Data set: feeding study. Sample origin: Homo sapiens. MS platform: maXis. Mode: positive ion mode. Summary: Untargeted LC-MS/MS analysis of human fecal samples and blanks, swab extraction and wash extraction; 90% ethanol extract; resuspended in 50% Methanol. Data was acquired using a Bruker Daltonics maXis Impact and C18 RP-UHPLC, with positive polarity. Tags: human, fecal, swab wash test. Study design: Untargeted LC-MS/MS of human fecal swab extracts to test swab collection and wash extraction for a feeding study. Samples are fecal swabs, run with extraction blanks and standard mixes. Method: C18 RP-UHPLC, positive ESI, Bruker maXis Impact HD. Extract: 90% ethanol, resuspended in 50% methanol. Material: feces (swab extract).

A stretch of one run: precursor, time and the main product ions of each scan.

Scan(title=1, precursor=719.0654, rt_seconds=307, mz=[87.042,89.057,102.064,117.087,124.077,131.067,133.082,144.073,146.089,155.095,166.085,177.107,188.097,221.132], I=[12,57,18,7,24,8,100,28,14,8,20,45,10,17])

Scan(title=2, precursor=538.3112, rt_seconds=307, mz=[73.027,80.052,87.042,89.057,102.064,124.077,133.082,144.073,146.089,166.086,177.107,393.199,481.249,525.274], I=[23,17,21,94,40,36,100,12,17,9,48,9,9,9])

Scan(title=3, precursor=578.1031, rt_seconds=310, mz=[73.030,80.056,87.045,89.061,102.069,124.082,133.088,134.091,144.079,146.096,155.101,166.093,177.115,221.141], I=[19,15,14,70,34,33,100,6,8,14,9,5,39,6])

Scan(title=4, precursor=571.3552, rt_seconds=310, mz=[73.030,80.056,87.045,89.061,102.069,124.082,133.088,144.079,146.096,166.092,177.115,221.141,481.267,569.321], I=[20,16,14,79,35,32,100,19,15,10,46,9,8,7])

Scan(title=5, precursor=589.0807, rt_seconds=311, mz=[73.025,80.051,87.040,89.056,102.063,124.075,133.080,146.087,177.104,343.151,348.192,464.197,465.204,466.212], I=[23,18,17,80,37,35,100,15,40,25,11,41,33,29])

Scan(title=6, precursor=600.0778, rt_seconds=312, mz=[73.026,80.051,87.041,89.056,102.063,124.075,133.080,134.084,144.071,146.087,155.092,166.083,177.104,221.129], I=[15,13,13,63,31,33,100,7,10,15,10,8,44,9])

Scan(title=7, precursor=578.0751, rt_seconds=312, mz=[73.025,80.051,87.040,89.056,102.063,111.068,124.075,133.080,144.070,146.088,155.092,166.083,177.104,221.128], I=[22,17,18,83,39,6,34,100,10,15,10,6,38,7])

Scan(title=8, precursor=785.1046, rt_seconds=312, mz=[87.040,89.056,102.063,124.075,131.065,133.080,134.084,144.071,146.087,155.092,166.082,177.105,188.096,221.129], I=[13,58,24,28,8,100,9,10,15,17,14,53,9,13])

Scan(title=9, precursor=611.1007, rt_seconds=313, mz=[73.026,80.052,87.041,89.057,102.064,124.077,133.082,144.072,146.089,155.094,166.082,168.099,177.107,180.096], I=[21,16,16,74,35,34,100,7,15,9,17,8,40,9])

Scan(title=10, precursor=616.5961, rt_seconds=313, mz=[73.026,80.052,87.041,89.057,102.065,124.077,133.082,144.072,146.089,155.094,166.085,177.107,221.131,481.247], I=[16,12,15,71,31,32,100,19,16,7,13,48,12,7])

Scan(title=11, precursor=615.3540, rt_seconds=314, mz=[73.026,80.052,87.042,89.057,102.064,124.077,133.082,134.085,144.072,146.089,155.094,166.085,177.106,221.131], I=[15,12,13,73,30,33,100,7,17,18,8,10,47,12])

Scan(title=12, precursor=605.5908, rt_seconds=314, mz=[89.057,102.064,124.076,133.082,148.071,166.081,167.084,168.097,177.107,180.097,273.152,287.130,291.161,303.161], I=[18,9,9,23,27,100,9,10,10,23,18,6,30,10])

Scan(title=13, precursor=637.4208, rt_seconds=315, mz=[73.033,80.059,87.049,89.065,102.073,124.087,133.093,144.085,146.102,155.107,166.099,168.116,177.122,221.150], I=[13,12,11,67,29,32,100,19,18,8,12,7,48,11])

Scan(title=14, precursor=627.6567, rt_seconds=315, mz=[73.032,80.059,87.049,89.065,102.073,124.087,133.093,144.084,146.102,155.107,166.098,168.116,177.122,221.150], I=[16,15,16,74,36,36,100,15,19,7,10,8,43,9])

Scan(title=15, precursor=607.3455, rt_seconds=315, mz=[89.065,133.093,148.084,149.088,166.095,167.098,168.111,180.112,273.175,291.186,292.189,293.201,357.164,482.255], I=[6,9,29,4,100,10,7,7,17,26,5,4,5,6])

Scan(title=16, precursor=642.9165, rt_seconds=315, mz=[73.033,80.059,87.049,89.065,102.073,124.087,131.077,133.093,144.085,146.102,155.108,177.122,180.112,221.150], I=[19,18,17,76,38,35,7,100,6,15,10,37,6,6])

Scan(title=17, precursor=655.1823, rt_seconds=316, mz=[73.033,80.059,87.049,89.065,102.073,124.087,131.077,133.093,134.097,144.085,146.102,155.108,177.122,221.151], I=[17,15,15,69,34,36,7,100,6,6,17,12,38,7])

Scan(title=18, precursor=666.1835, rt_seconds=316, mz=[73.033,80.059,87.049,89.065,102.073,124.087,131.077,133.093,134.096,144.085,146.102,155.107,177.122,221.151], I=[14,12,13,59,31,34,6,100,6,8,18,12,44,8])

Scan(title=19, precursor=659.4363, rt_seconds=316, mz=[73.032,80.059,87.049,89.065,102.073,124.087,133.093,134.097,144.084,146.102,155.107,166.099,177.122,221.150], I=[14,11,12,62,30,34,100,7,16,19,9,12,48,12])

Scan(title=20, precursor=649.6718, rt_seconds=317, mz=[73.033,80.059,87.049,89.065,102.073,124.087,133.093,144.085,146.102,155.108,166.099,168.116,177.122,221.150], I=[15,14,15,70,35,35,100,14,18,9,8,7,40,11])

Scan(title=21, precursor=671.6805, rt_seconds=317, mz=[73.033,80.059,87.049,89.065,102.073,124.087,133.093,144.085,146.102,155.107,166.099,168.116,177.122,221.150], I=[13,13,14,69,33,34,100,17,19,10,12,7,48,12])

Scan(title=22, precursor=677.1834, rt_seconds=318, mz=[73.031,80.057,87.047,89.063,102.071,117.095,124.085,131.075,133.090,134.094,146.099,155.104,177.118,221.146], I=[16,14,16,67,35,5,35,6,100,6,16,11,40,8])

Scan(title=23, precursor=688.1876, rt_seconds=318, mz=[73.031,80.057,87.047,89.063,102.071,124.085,131.075,133.090,134.094,144.082,146.099,155.104,177.118,221.145], I=[12,11,14,58,31,34,7,100,7,6,18,13,43,9])

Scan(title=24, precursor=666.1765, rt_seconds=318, mz=[73.031,80.058,87.047,89.063,102.071,117.095,124.085,133.090,134.094,144.082,146.099,155.104,177.118,221.146], I=[18,16,16,65,39,6,39,100,7,6,17,12,41,9])

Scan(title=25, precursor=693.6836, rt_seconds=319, mz=[73.031,80.058,87.047,89.063,102.071,124.085,131.074,133.091,144.082,146.099,155.104,166.096,177.118,221.146], I=[15,14,16,72,35,37,7,100,12,20,9,10,49,10])

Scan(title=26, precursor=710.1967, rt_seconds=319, mz=[73.031,80.057,87.046,89.062,102.070,117.094,124.084,131.073,133.089,134.093,146.097,155.103,177.116,221.144], I=[14,12,15,63,32,7,36,7,100,7,19,13,44,8])

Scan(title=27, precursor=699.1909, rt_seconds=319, mz=[73.031,80.057,87.046,89.062,102.070,124.084,131.073,133.089,134.093,146.097,155.103,168.111,177.117,221.144], I=[13,13,16,59,35,39,7,100,7,19,12,6,40,7])

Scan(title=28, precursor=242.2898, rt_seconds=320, mz=[100.115,128.146,130.162,142.162,143.166,184.210,185.213,186.226,187.230,242.290], I=[27,4,9,100,7,20,2,34,3,73])

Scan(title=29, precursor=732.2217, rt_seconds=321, mz=[73.032,80.058,87.048,89.063,102.072,117.096,124.085,131.075,133.091,134.094,146.099,155.105,177.119,221.147], I=[13,13,16,65,35,7,37,8,100,6,19,13,43,9])

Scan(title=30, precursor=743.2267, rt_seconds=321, mz=[73.032,80.058,87.048,89.063,102.072,124.085,131.075,133.091,134.094,146.099,155.105,168.113,177.119,221.147], I=[10,11,14,55,31,35,7,100,7,20,14,7,45,9])

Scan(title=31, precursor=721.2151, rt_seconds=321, mz=[73.032,80.058,87.048,89.063,102.072,124.085,131.075,133.091,134.094,146.099,155.105,168.113,177.119,221.147], I=[15,13,15,59,33,37,7,100,7,19,14,6,40,7])

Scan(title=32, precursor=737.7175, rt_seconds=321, mz=[73.031,80.058,87.048,89.063,102.072,117.096,124.086,131.075,133.091,144.082,146.099,155.105,177.119,221.147], I=[12,12,15,61,33,7,36,7,100,8,20,11,38,8])

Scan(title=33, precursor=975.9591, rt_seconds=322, mz=[87.047,89.063,102.072,117.096,124.086,131.076,133.091,146.099,155.105,168.114,175.103,177.119,199.132,221.147], I=[15,49,20,8,25,10,100,20,13,9,11,54,7,15])

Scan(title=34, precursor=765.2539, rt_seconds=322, mz=[73.033,80.059,87.049,89.065,102.073,117.097,124.087,131.077,133.093,146.102,155.107,168.116,177.122,221.150], I=[12,11,16,60,33,7,36,7,100,20,14,7,43,9])

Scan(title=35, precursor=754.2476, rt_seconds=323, mz=[73.033,80.059,87.049,89.065,102.073,124.087,131.077,133.093,134.097,146.102,155.107,168.116,177.122,221.151], I=[12,12,15,60,34,37,8,100,7,21,14,7,44,8])

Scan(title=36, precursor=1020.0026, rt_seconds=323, mz=[87.049,89.065,102.073,117.097,124.087,131.077,133.093,146.102,155.107,168.116,175.106,177.122,199.136,221.150], I=[13,44,16,10,23,9,100,18,12,8,10,52,8,14])

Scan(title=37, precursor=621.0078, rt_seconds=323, mz=[73.033,80.059,87.049,89.065,102.073,117.097,124.087,131.077,133.093,134.096,146.101,155.107,177.122,221.150], I=[21,17,17,71,41,5,40,6,100,6,18,11,37,5])

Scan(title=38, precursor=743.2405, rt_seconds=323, mz=[73.032,80.059,87.049,89.065,102.073,117.097,124.087,131.077,133.093,146.101,155.107,168.116,177.122,221.150], I=[10,12,15,60,34,7,43,7,100,20,17,6,45,8])

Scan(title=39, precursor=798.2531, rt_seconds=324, mz=[73.031,80.057,87.047,89.062,102.070,117.094,124.084,131.074,133.089,146.097,155.103,168.111,177.117,221.144], I=[10,10,15,54,29,7,35,8,100,21,15,8,45,9])

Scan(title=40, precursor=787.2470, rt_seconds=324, mz=[73.031,80.057,87.047,89.062,102.070,117.094,124.084,131.073,133.089,146.098,155.103,168.111,177.117,221.144], I=[10,10,15,54,30,7,36,7,100,19,14,7,43,9])

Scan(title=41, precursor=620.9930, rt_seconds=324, mz=[73.031,80.057,87.046,89.062,102.070,117.094,124.084,131.073,133.089,134.092,146.097,155.103,177.117,221.144], I=[20,18,17,71,42,6,43,6,100,6,17,11,35,6])

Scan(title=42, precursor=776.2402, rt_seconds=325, mz=[73.031,80.057,87.046,89.062,102.070,117.094,124.084,131.073,133.089,134.092,146.098,155.103,177.116,221.144], I=[9,10,15,59,32,8,34,6,100,6,20,14,44,9])

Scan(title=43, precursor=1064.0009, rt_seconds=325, mz=[87.046,89.062,102.070,117.094,124.084,131.073,133.089,146.097,155.103,168.111,175.101,177.117,199.130,221.144], I=[14,47,15,8,22,11,100,18,12,10,10,52,7,16])

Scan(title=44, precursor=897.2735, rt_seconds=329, mz=[80.053,87.042,89.058,102.066,117.089,124.078,131.067,133.083,146.091,155.096,168.104,175.093,177.109,221.134], I=[8,14,52,24,9,32,9,100,21,14,10,8,50,12])

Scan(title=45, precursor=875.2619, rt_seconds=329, mz=[80.053,87.042,89.058,102.066,117.089,124.078,131.067,133.083,146.091,155.096,168.103,175.093,177.109,221.134], I=[9,15,51,24,8,33,7,100,21,13,9,9,45,11])

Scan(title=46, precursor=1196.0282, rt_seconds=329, mz=[87.042,89.058,102.066,117.089,124.078,131.067,133.083,134.087,146.091,155.096,168.103,175.093,177.109,221.134], I=[14,46,10,8,15,10,100,8,12,9,7,12,54,17])

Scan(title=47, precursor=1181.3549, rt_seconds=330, mz=[87.042,89.058,102.066,117.088,124.078,131.068,133.083,146.091,155.096,168.104,175.093,177.108,221.134,265.159], I=[11,43,10,10,14,13,100,12,9,8,12,56,15,8])

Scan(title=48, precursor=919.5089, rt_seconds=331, mz=[80.051,87.040,89.055,102.062,117.085,124.074,131.063,133.079,146.086,155.091,168.098,175.087,177.103,221.127], I=[7,15,50,25,9,31,9,100,22,15,10,9,51,13])

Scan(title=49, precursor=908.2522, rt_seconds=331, mz=[80.051,87.040,89.055,102.062,117.085,124.074,131.063,133.079,146.086,155.091,168.098,175.087,177.103,221.127], I=[8,15,51,28,9,37,9,100,23,16,9,8,49,13])

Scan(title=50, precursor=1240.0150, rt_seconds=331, mz=[87.040,89.055,102.063,117.084,124.074,131.064,133.079,134.082,146.086,155.091,166.081,175.087,177.103,221.126], I=[14,44,8,8,14,13,100,7,12,8,7,12,55,16])

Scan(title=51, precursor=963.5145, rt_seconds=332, mz=[87.038,89.054,102.060,117.083,124.072,131.061,133.077,146.083,155.088,168.095,175.084,177.100,221.123,397.243], I=[14,53,25,9,32,10,100,22,14,11,9,52,14,16])

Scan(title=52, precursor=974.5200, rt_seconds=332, mz=[87.038,89.054,102.061,117.083,124.072,131.061,133.077,146.084,155.088,168.095,175.084,177.100,199.111,221.123], I=[14,47,22,8,29,9,100,21,14,10,10,51,7,14])

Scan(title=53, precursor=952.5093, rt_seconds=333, mz=[87.038,89.054,102.061,124.072,131.061,133.077,146.083,155.088,168.096,175.083,177.100,221.123,357.254,358.257], I=[16,50,27,33,10,100,25,14,10,9,53,15,21,21])

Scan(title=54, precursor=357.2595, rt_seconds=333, mz=[95.081,105.064,107.080,109.095,119.079,121.095,133.094,135.110,147.109,149.124,161.124,175.139,215.168,357.260], I=[39,37,55,38,44,48,57,71,67,48,59,44,68,100])

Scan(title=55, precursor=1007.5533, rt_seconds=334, mz=[87.040,89.055,102.062,117.085,124.074,131.063,133.079,146.086,155.091,168.098,175.087,177.103,221.127,357.260], I=[13,47,21,9,27,9,100,21,13,10,10,53,16,9])

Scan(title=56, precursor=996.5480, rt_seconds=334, mz=[87.040,89.055,102.062,117.085,124.074,131.063,133.079,144.069,146.086,155.091,168.098,175.087,177.103,221.127], I=[11,47,20,8,29,10,100,9,23,10,10,9,53,16])

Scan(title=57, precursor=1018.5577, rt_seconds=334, mz=[87.040,89.055,102.062,117.085,124.074,131.063,133.079,144.069,146.086,155.091,166.081,168.098,177.103,221.126], I=[16,52,17,9,25,11,100,10,18,12,10,10,57,15])

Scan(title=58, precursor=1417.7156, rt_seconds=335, mz=[133.082,339.259,357.269,358.272,359.275,375.279,376.282,749.548,767.559,768.563,847.513,848.516,865.523,866.527], I=[3,5,100,25,3,23,6,4,7,4,5,3,5,3])

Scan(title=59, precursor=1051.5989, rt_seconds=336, mz=[87.042,89.057,102.064,124.076,131.066,133.082,144.072,146.089,155.095,166.085,175.091,177.107,188.097,221.132], I=[12,51,15,21,14,100,14,17,10,17,10,55,12,17])

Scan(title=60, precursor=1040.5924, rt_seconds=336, mz=[87.041,89.057,102.065,124.077,131.066,133.082,144.073,146.089,166.085,168.102,175.091,177.107,188.098,221.132], I=[12,43,18,20,12,100,15,15,18,9,10,51,10,16])
